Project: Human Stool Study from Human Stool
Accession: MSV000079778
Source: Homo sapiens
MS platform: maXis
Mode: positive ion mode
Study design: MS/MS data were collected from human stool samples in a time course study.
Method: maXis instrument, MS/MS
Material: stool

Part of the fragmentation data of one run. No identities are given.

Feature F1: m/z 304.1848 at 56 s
108.069(38)|109.104(14)
111.047(15)|132.105(18)
145.099(27)|159.114(100)
160.109(17)|169.062(15)
170.068(20)|173.095(15)
184.075(16)|185.082(56)
185.163(23)|186.090(90)
187.093(27)|187.147(16)
206.027(29)|221.057(27)
223.056(46)|224.059(17)
274.146(15)|302.138(15)

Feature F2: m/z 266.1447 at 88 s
93.070(5)|93.088(5)
99.099(5)|102.093(4)
103.056(19)|104.054(5)
109.863(4)|120.082(100)
121.084(12)|123.049(4)
126.984(4)|131.025(4)
146.126(5)|148.076(7)
149.043(5)|166.087(9)
167.091(5)|170.059(12)
212.046(4)|219.132(4)
251.088(4)|266.142(4)

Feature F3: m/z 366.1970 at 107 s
102.023(11)|120.082(22)
129.101(12)|130.087(18)
136.076(100)|159.093(11)
162.098(12)|175.106(17)
188.918(13)|223.110(13)
237.017(12)|241.116(12)
249.126(12)|249.158(15)
277.131(12)|279.097(11)
283.140(20)|285.089(13)
318.092(13)|319.155(14)
341.231(24)|347.193(11)

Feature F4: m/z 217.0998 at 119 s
98.059(5)|100.025(5)
103.040(5)|106.033(5)
107.015(5)|111.969(6)
123.026(6)|127.058(9)
128.064(5)|129.062(5)
135.926(7)|136.060(5)
142.064(5)|143.071(22)
143.943(5)|144.081(100)
145.086(18)|155.061(7)
169.920(5)|180.958(5)
183.090(5)|189.104(5)

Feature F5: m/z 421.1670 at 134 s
127.087(13)|135.086(14)
157.877(14)|167.997(13)
173.128(24)|192.139(16)
201.119(19)|254.112(14)
289.182(14)|313.205(21)
331.149(14)|331.218(15)
335.176(20)|338.184(13)
339.195(14)|341.119(16)
353.181(15)|355.193(21)
357.212(19)|375.222(15)
403.157(42)|421.166(100)

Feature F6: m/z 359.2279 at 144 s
102.053(16)|129.068(31)
129.102(21)|136.073(24)
138.091(19)|143.120(42)
155.117(23)|183.112(100)
184.116(27)|191.146(17)
196.143(28)|197.128(29)
200.139(28)|201.123(28)
214.161(32)|221.774(16)
224.140(16)|225.116(20)
245.087(23)|298.148(22)
302.100(18)|357.140(18)

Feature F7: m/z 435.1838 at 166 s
101.073(7)|120.083(18)
134.060(7)|136.076(9)
137.074(6)|150.093(12)
160.078(6)|175.073(16)
187.105(13)|187.141(6)
195.076(9)|201.127(7)
216.140(6)|221.969(8)
231.077(6)|245.130(6)
287.109(14)|324.099(6)
356.157(8)|361.147(22)
362.147(11)|435.186(100)

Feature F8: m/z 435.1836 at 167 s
104.055(6)|112.092(7)
120.083(7)|121.067(10)
129.105(14)|136.077(12)
148.083(6)|173.129(11)
175.108(9)|183.070(7)
211.118(8)|214.048(6)
215.138(8)|227.119(9)
287.111(20)|311.215(6)
361.151(47)|362.150(10)
422.054(7)|432.222(9)
433.186(10)|435.185(100)

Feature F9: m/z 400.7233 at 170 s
110.072(17)|120.082(100)
121.086(19)|126.058(14)
136.076(29)|155.120(12)
157.065(12)|171.148(15)
173.089(11)|175.122(14)
208.107(11)|215.109(16)
215.138(13)|219.150(26)
221.079(11)|237.133(12)
240.115(12)|312.166(57)
329.193(30)|329.242(12)
334.183(12)|351.218(12)

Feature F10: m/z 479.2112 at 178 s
129.102(18)|140.082(13)
150.059(14)|155.080(26)
157.101(17)|173.125(16)
181.061(13)|200.129(18)
222.082(15)|228.125(18)
229.164(13)|251.149(24)
267.065(13)|271.089(13)
278.112(14)|279.132(32)
287.111(19)|299.183(14)
315.142(15)|350.162(14)
405.168(22)|479.210(100)

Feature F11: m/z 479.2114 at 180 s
110.076(19)|120.081(20)
129.104(24)|136.076(32)
139.037(17)|173.127(24)
174.096(20)|186.080(21)
193.096(19)|201.116(21)
204.096(18)|211.120(16)
227.111(22)|233.171(19)
240.123(17)|263.142(18)
279.135(29)|287.148(16)
296.122(23)|342.755(16)
397.143(16)|479.210(100)

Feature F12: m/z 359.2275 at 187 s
110.075(10)|112.087(15)
118.088(15)|119.048(14)
120.079(12)|129.106(23)
136.073(11)|143.118(100)
157.091(12)|157.111(10)
166.085(14)|171.113(39)
189.125(24)|190.094(12)
197.121(13)|254.158(14)
281.128(11)|295.099(14)
311.161(12)|316.109(11)
331.155(10)|342.162(10)

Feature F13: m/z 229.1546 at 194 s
117.063(3)|127.053(5)
128.068(3)|134.059(2)
141.020(2)|141.057(5)
145.063(3)|153.058(2)
154.065(47)|155.066(8)
179.062(3)|180.069(5)
181.076(100)|182.079(20)
183.081(3)|184.090(2)
199.086(56)|200.090(19)
201.093(3)|209.071(3)
209.094(2)|227.082(5)

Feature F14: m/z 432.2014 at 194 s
120.083(20)|132.102(16)
136.073(22)|143.119(21)
173.127(32)|178.087(41)
183.112(19)|185.125(18)
185.168(21)|187.144(16)
201.121(20)|203.133(21)
215.141(38)|221.127(47)
226.110(14)|229.120(17)
229.153(24)|230.120(16)
243.138(25)|244.108(18)
333.202(18)|432.199(100)

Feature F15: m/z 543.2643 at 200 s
110.073(14)|182.078(11)
187.100(7)|195.085(12)
215.141(10)|237.134(10)
245.106(9)|279.134(100)
280.134(21)|324.128(9)
336.201(24)|337.208(15)
347.135(8)|363.125(11)
393.217(9)|439.153(22)
440.160(10)|456.179(8)
476.197(9)|482.195(9)
510.194(16)|540.280(9)

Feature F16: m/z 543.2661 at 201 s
110.072(43)|136.075(5)
166.060(7)|167.097(5)
171.152(8)|187.073(7)
195.085(17)|201.121(6)
220.111(5)|237.134(9)
265.125(5)|279.134(100)
280.136(21)|322.150(6)
324.127(6)|336.201(21)
373.125(6)|393.218(5)
439.157(20)|510.191(12)
511.195(5)|522.266(6)

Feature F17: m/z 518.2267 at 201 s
136.082(15)|173.128(17)
175.056(15)|176.035(25)
187.115(16)|208.074(17)
225.119(13)|226.078(13)
229.052(16)|229.154(100)
245.061(14)|246.146(13)
272.069(18)|273.064(17)
290.076(27)|300.158(15)
309.145(57)|325.096(15)
336.153(13)|368.201(13)
459.161(14)|501.192(15)

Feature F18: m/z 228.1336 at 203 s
109.067(2)|127.056(3)
128.052(4)|134.111(3)
146.057(4)|147.104(3)
153.057(6)|154.066(39)
155.065(6)|156.071(3)
163.936(3)|167.075(4)
172.912(2)|177.101(2)
180.071(6)|181.076(100)
182.079(13)|199.088(32)
199.142(2)|200.091(9)
201.091(3)|209.073(4)

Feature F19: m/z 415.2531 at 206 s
107.052(35)|107.068(22)
110.072(33)|120.079(21)
127.052(23)|129.100(22)
133.086(100)|136.074(22)
159.112(36)|166.094(21)
177.112(43)|185.165(48)
187.109(45)|191.092(27)
202.131(22)|215.137(26)
229.151(43)|230.154(30)
239.109(21)|261.123(29)
277.145(21)|367.166(26)

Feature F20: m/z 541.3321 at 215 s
101.072(18)|120.078(12)
136.077(21)|155.118(14)
157.133(39)|166.056(13)
173.062(14)|181.098(17)
182.095(13)|185.128(42)
200.141(19)|201.076(14)
217.135(14)|225.120(14)
226.117(13)|229.154(100)
230.154(28)|242.146(19)
277.132(13)|313.182(17)
340.142(15)|340.209(13)

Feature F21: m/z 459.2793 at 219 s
120.080(25)|124.112(21)
129.104(17)|132.106(17)
133.086(100)|136.075(25)
156.012(22)|169.134(41)
170.140(22)|171.111(18)
177.111(66)|183.155(17)
199.180(23)|201.120(26)
215.138(85)|216.139(26)
217.137(29)|221.133(16)
227.173(16)|256.147(17)
370.206(17)|442.279(16)

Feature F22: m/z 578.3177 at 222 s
120.084(10)|121.084(7)
156.011(9)|159.075(7)
169.132(7)|172.069(7)
173.130(9)|182.083(8)
183.112(29)|184.121(7)
185.164(8)|187.103(7)
187.143(8)|197.131(8)
201.122(16)|215.138(8)
279.134(100)|280.134(23)
282.182(12)|299.163(7)
302.168(7)|378.200(8)

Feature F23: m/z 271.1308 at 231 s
91.057(33)|139.058(17)
145.018(36)|148.049(19)
160.061(17)|161.063(29)
164.076(18)|164.999(100)
172.076(27)|174.995(19)
178.094(22)|189.038(19)
195.873(18)|206.021(21)
207.057(32)|213.891(17)
233.066(75)|249.114(22)
250.078(17)|251.082(43)
256.074(17)|271.134(33)

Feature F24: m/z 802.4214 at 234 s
120.084(5)|152.070(4)
210.002(4)|219.080(5)
240.096(8)|260.168(5)
262.155(6)|287.145(5)
359.168(11)|382.208(4)
501.239(6)|516.222(4)
521.219(5)|543.263(10)
581.362(4)|601.189(4)
643.328(6)|689.344(12)
689.399(6)|690.344(6)
800.303(5)|802.418(100)

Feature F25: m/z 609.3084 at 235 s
120.081(4)|136.078(3)
145.058(2)|149.064(3)
165.054(3)|167.088(3)
181.062(3)|187.106(2)
201.122(5)|229.167(3)
235.121(2)|243.110(3)
250.121(3)|263.102(2)
270.141(3)|278.116(2)
352.150(3)|412.165(3)
415.130(2)|488.198(2)
607.315(4)|609.310(100)

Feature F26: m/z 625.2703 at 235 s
136.078(18)|159.090(11)
187.108(15)|215.141(13)
229.156(12)|329.173(15)
352.940(12)|353.952(12)
354.209(12)|358.051(11)
411.181(11)|417.174(13)
455.976(12)|473.998(12)
475.997(13)|477.983(20)
540.001(24)|558.047(12)
622.028(100)|623.029(49)
623.293(13)|625.270(80)

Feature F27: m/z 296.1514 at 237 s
110.072(95)|120.050(81)
120.080(94)|131.048(70)
141.069(67)|146.057(82)
154.027(70)|158.019(66)
158.096(95)|163.060(65)
166.119(64)|195.092(79)
213.074(68)|218.012(67)
218.136(68)|235.038(83)
237.051(64)|241.048(66)
255.118(90)|257.061(71)
278.098(100)|291.122(69)

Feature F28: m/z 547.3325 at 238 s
120.080(25)|131.072(15)
133.086(100)|136.076(36)
137.067(14)|141.063(15)
143.119(18)|157.051(31)
159.092(23)|166.086(13)
177.114(44)|187.112(21)
215.137(61)|216.099(13)
221.142(19)|231.179(14)
235.113(24)|242.140(14)
247.144(14)|257.125(17)
264.130(15)|374.126(13)

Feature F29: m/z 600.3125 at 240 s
120.084(55)|127.052(27)
129.101(33)|147.078(31)
155.046(29)|171.108(22)
172.072(61)|185.133(27)
215.140(25)|229.118(22)
229.157(24)|243.137(32)
244.131(40)|258.142(32)
282.146(24)|301.132(22)
312.159(32)|351.206(34)
383.147(24)|409.219(40)
426.243(100)|554.304(32)

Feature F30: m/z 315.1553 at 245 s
120.078(36)|145.015(29)
152.063(14)|161.063(25)
163.028(48)|183.077(39)
189.042(100)|196.080(17)
207.052(35)|218.094(13)
227.106(23)|233.068(41)
234.072(13)|240.112(16)
249.115(14)|251.078(40)
259.087(19)|271.126(21)
277.096(29)|281.089(13)
293.141(37)|315.157(73)

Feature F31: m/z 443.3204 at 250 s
120.081(52)|132.082(22)
136.074(40)|143.125(24)
164.108(27)|165.054(29)
183.151(25)|185.163(98)
187.144(26)|188.074(26)
198.148(25)|199.179(100)
201.122(29)|204.078(24)
213.161(38)|215.139(30)
217.152(61)|227.173(93)
229.154(80)|231.170(24)
290.164(23)|355.131(22)

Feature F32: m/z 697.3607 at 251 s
136.078(2)|216.091(2)
229.161(2)|241.107(2)
243.093(1)|273.111(1)
300.147(2)|302.147(2)
345.104(2)|369.144(2)
372.655(1)|399.236(1)
462.180(2)|463.231(2)
463.509(2)|469.127(1)
486.200(2)|514.205(2)
533.330(2)|537.662(1)
642.195(2)|697.362(100)

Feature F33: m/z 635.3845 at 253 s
120.079(20)|131.070(13)
133.086(100)|133.112(14)
136.077(17)|155.070(18)
156.077(13)|164.073(21)
166.085(13)|175.095(20)
176.096(13)|177.111(66)
182.079(14)|229.116(13)
233.164(31)|279.133(13)
283.144(14)|299.126(13)
315.131(18)|345.118(13)
616.293(22)|635.384(22)

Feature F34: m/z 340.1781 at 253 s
100.057(49)|103.058(54)
112.077(67)|120.082(72)
130.082(51)|136.078(50)
137.061(61)|139.087(49)
145.019(73)|164.073(60)
170.059(53)|189.041(71)
192.038(49)|196.088(64)
209.104(51)|242.044(59)
252.082(56)|272.138(52)
277.098(54)|296.117(56)
337.668(100)|338.168(94)

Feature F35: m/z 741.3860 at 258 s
120.081(3)|133.085(2)
136.075(4)|155.071(2)
156.071(2)|167.066(2)
169.098(3)|196.093(3)
206.094(2)|215.136(2)
217.114(2)|242.143(2)
265.158(3)|278.116(2)
324.156(2)|328.131(2)
363.101(2)|411.254(2)
449.189(2)|643.743(2)
739.373(2)|741.386(100)

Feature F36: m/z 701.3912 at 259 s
120.081(1)|133.085(1)
136.073(1)|187.106(1)
200.138(1)|201.130(1)
229.154(1)|230.097(1)
239.176(1)|243.132(1)
245.130(1)|250.154(1)
265.142(1)|328.160(1)
343.165(1)|359.169(1)
386.210(1)|488.214(1)
556.225(1)|698.364(1)
699.317(1)|701.391(100)

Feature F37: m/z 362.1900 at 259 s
120.081(46)|133.087(34)
137.061(28)|141.055(29)
152.084(27)|177.113(48)
180.094(31)|184.042(30)
189.038(36)|215.145(27)
218.075(26)|227.131(23)
231.065(29)|251.079(30)
284.137(26)|301.150(32)
311.146(23)|322.116(31)
359.684(37)|360.177(37)
360.208(26)|362.190(100)

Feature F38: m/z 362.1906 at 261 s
110.072(47)|129.102(58)
130.065(50)|136.079(59)
137.057(80)|146.068(50)
165.050(56)|168.065(100)
187.141(49)|209.046(45)
211.069(39)|211.256(38)
212.101(50)|213.075(39)
225.035(40)|233.097(41)
235.113(40)|274.846(41)
290.128(39)|312.033(44)
325.003(40)|347.118(48)

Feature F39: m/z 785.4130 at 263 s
133.088(3)|151.098(3)
169.116(2)|188.170(2)
213.089(3)|217.098(2)
219.141(3)|227.096(3)
230.058(2)|236.064(2)
278.151(2)|347.767(3)
351.771(2)|397.179(3)
436.700(2)|479.187(2)
540.247(3)|565.281(2)
665.305(2)|774.003(2)
783.412(2)|785.414(100)

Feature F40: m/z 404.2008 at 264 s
119.050(12)|120.083(17)
129.105(9)|137.061(10)
149.057(10)|157.106(11)
158.086(13)|183.008(9)
187.138(9)|194.117(12)
197.162(9)|225.106(10)
245.070(9)|263.139(11)
278.088(9)|283.156(9)
355.157(9)|380.187(9)
391.175(9)|401.225(11)
402.193(15)|404.203(100)

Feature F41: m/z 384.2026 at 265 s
107.048(45)|120.084(100)
129.105(59)|133.083(38)
137.061(64)|138.129(49)
163.044(65)|166.090(51)
167.105(49)|188.081(48)
193.064(56)|199.105(43)
201.125(51)|204.085(46)
205.139(44)|227.059(40)
241.121(40)|245.075(39)
263.082(38)|309.157(53)
314.207(39)|381.705(46)

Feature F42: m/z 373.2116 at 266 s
120.078(100)|133.086(100)
136.072(69)|137.058(53)
155.088(64)|157.107(74)
173.128(74)|177.110(56)
180.102(57)|186.094(70)
193.083(52)|193.103(56)
194.081(59)|199.025(59)
201.124(63)|224.111(69)
242.207(70)|255.104(64)
296.107(52)|299.147(72)
315.092(52)|358.238(58)

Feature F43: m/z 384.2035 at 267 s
120.083(46)|123.041(24)
130.062(29)|132.081(22)
136.076(20)|161.061(20)
164.068(27)|166.085(23)
180.100(28)|189.048(20)
201.050(24)|205.047(21)
208.095(30)|229.107(23)
240.125(25)|245.066(29)
281.112(21)|328.092(20)
331.219(20)|360.186(22)
382.207(22)|384.203(100)

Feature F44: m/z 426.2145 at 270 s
110.073(15)|110.095(14)
120.080(44)|126.092(11)
129.103(13)|131.076(13)
136.076(25)|155.071(11)
173.124(12)|174.091(14)
178.100(12)|198.064(12)
210.111(55)|211.116(12)
234.076(12)|237.145(14)
261.124(14)|365.179(11)
401.701(14)|423.705(13)
424.272(12)|426.213(100)

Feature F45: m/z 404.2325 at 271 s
120.084(68)|130.065(79)
135.079(47)|136.077(58)
137.060(46)|149.057(34)
174.075(58)|175.083(35)
180.104(60)|187.107(33)
221.133(33)|233.068(100)
234.164(33)|249.176(34)
251.081(45)|277.098(34)
277.149(34)|278.220(36)
291.050(39)|321.125(59)
347.130(37)|381.194(38)

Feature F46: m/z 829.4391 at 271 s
136.120(6)|143.131(5)
155.071(6)|169.091(5)
173.082(5)|189.131(5)
229.155(8)|239.099(5)
332.097(6)|401.199(7)
412.269(5)|434.190(5)
457.263(5)|464.215(6)
501.268(5)|530.629(5)
570.234(6)|700.183(7)
801.416(6)|826.381(5)
827.314(8)|829.443(100)

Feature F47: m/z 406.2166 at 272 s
120.083(39)|133.086(24)
136.077(43)|143.082(24)
143.123(22)|149.062(20)
159.091(22)|170.059(19)
173.132(19)|180.104(25)
183.085(23)|189.044(21)
225.054(20)|243.123(29)
264.139(19)|290.126(19)
296.123(19)|321.137(18)
355.268(22)|403.706(25)
404.200(24)|406.217(100)

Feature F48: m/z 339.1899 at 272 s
101.029(3)|120.078(3)
124.075(6)|126.092(6)
131.100(3)|136.048(3)
136.076(46)|137.079(3)
151.037(4)|152.072(7)
164.071(100)|165.075(8)
182.080(16)|246.080(3)
286.180(3)|289.152(5)
294.191(3)|295.215(3)
310.115(4)|325.151(3)
337.106(3)|337.135(3)

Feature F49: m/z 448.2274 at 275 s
120.080(15)|130.062(10)
136.075(12)|141.063(11)
142.073(10)|157.132(11)
166.090(10)|174.135(13)
175.118(11)|180.101(15)
181.106(10)|206.115(11)
217.098(10)|227.108(10)
343.139(10)|349.120(11)
349.185(12)|391.192(12)
437.243(12)|445.720(16)
446.211(16)|448.228(100)

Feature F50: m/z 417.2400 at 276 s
120.083(23)|122.099(19)
129.105(23)|130.064(45)
132.083(38)|133.086(29)
142.065(19)|144.079(30)
159.091(82)|160.088(21)
170.058(52)|180.100(100)
187.087(53)|200.142(72)
214.103(20)|235.112(19)
255.146(34)|260.125(20)
261.135(24)|272.181(61)
289.087(21)|313.201(19)

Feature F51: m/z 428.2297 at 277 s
99.044(13)|110.079(13)
132.101(13)|133.090(14)
137.060(13)|138.093(12)
139.086(14)|150.090(16)
157.137(36)|159.112(16)
177.108(19)|180.102(100)
181.107(12)|199.177(14)
294.033(12)|303.174(18)
304.055(13)|338.142(13)
382.169(13)|425.222(13)
426.223(23)|428.227(92)

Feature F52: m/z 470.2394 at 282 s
120.080(28)|122.060(15)
129.104(16)|130.065(14)
147.086(13)|150.054(41)
150.092(15)|159.093(34)
172.118(13)|225.123(16)
230.086(16)|233.068(14)
240.127(14)|253.175(13)
264.112(13)|287.139(13)
348.181(14)|355.158(13)
405.175(13)|441.221(13)
445.197(16)|470.238(100)

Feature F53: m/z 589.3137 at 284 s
120.079(16)|132.103(10)
136.079(10)|159.092(10)
159.112(10)|180.104(14)
183.119(12)|183.151(16)
185.163(10)|187.149(12)
217.102(14)|229.150(19)
243.136(12)|293.180(10)
305.180(11)|481.261(12)
564.281(14)|568.256(11)
586.303(28)|586.806(24)
587.296(18)|589.308(100)

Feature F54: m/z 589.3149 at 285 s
120.080(26)|133.084(16)
163.112(14)|177.117(11)
180.103(15)|183.107(12)
199.100(13)|213.079(12)
228.180(12)|229.150(28)
253.134(11)|283.138(21)
299.132(12)|305.165(14)
306.186(13)|325.160(12)
349.179(14)|481.248(11)
497.256(11)|586.803(19)
587.298(11)|589.311(100)

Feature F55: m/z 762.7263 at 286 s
129.103(13)|155.072(10)
173.128(98)|174.128(11)
201.123(100)|202.125(9)
219.134(15)|228.134(9)
229.117(26)|229.152(11)
288.116(9)|288.174(12)
314.209(15)|344.143(10)
429.233(14)|430.236(10)
454.187(9)|558.318(19)
580.792(9)|700.871(10)
701.368(14)|758.387(9)

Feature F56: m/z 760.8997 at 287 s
111.041(13)|120.083(13)
129.066(13)|159.063(12)
173.129(83)|174.133(20)
186.091(14)|201.123(100)
202.128(19)|219.133(30)
229.118(24)|229.155(16)
272.153(12)|298.139(16)
322.177(12)|376.188(14)
380.219(12)|401.738(16)
404.192(12)|558.316(21)
637.329(12)|645.368(13)

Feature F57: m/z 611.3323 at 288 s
98.062(8)|155.068(11)
166.086(11)|177.112(10)
180.101(8)|343.164(25)
344.171(24)|345.180(38)
346.184(12)|393.211(8)
468.244(9)|469.256(8)
470.266(40)|471.268(10)
481.259(10)|486.259(23)
487.263(11)|608.316(18)
608.822(11)|609.319(16)
609.830(7)|611.327(100)

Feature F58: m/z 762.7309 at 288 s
101.071(29)|129.102(29)
136.083(18)|155.071(21)
173.127(95)|199.070(22)
201.121(100)|203.117(17)
215.135(21)|219.136(21)
224.061(23)|229.114(38)
257.129(18)|271.046(18)
333.165(19)|361.175(18)
454.866(18)|506.182(18)
561.282(21)|564.755(19)
700.882(20)|701.379(26)

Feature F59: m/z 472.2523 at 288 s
120.078(14)|136.078(11)
137.062(11)|164.066(11)
168.074(15)|180.101(16)
185.095(8)|212.111(9)
229.157(9)|244.142(8)
267.119(10)|301.161(10)
304.120(9)|329.157(12)
344.173(8)|345.175(29)
346.181(14)|347.170(100)
348.168(16)|362.247(8)
470.252(12)|472.255(48)

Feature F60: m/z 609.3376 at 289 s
133.086(22)|136.077(37)
155.072(22)|159.091(38)
180.105(34)|195.123(28)
261.130(25)|263.140(24)
299.086(22)|343.164(48)
344.170(64)|345.177(65)
346.181(23)|349.185(36)
379.174(26)|437.234(29)
442.227(23)|470.263(100)
471.265(28)|486.260(60)
587.291(22)|590.199(27)
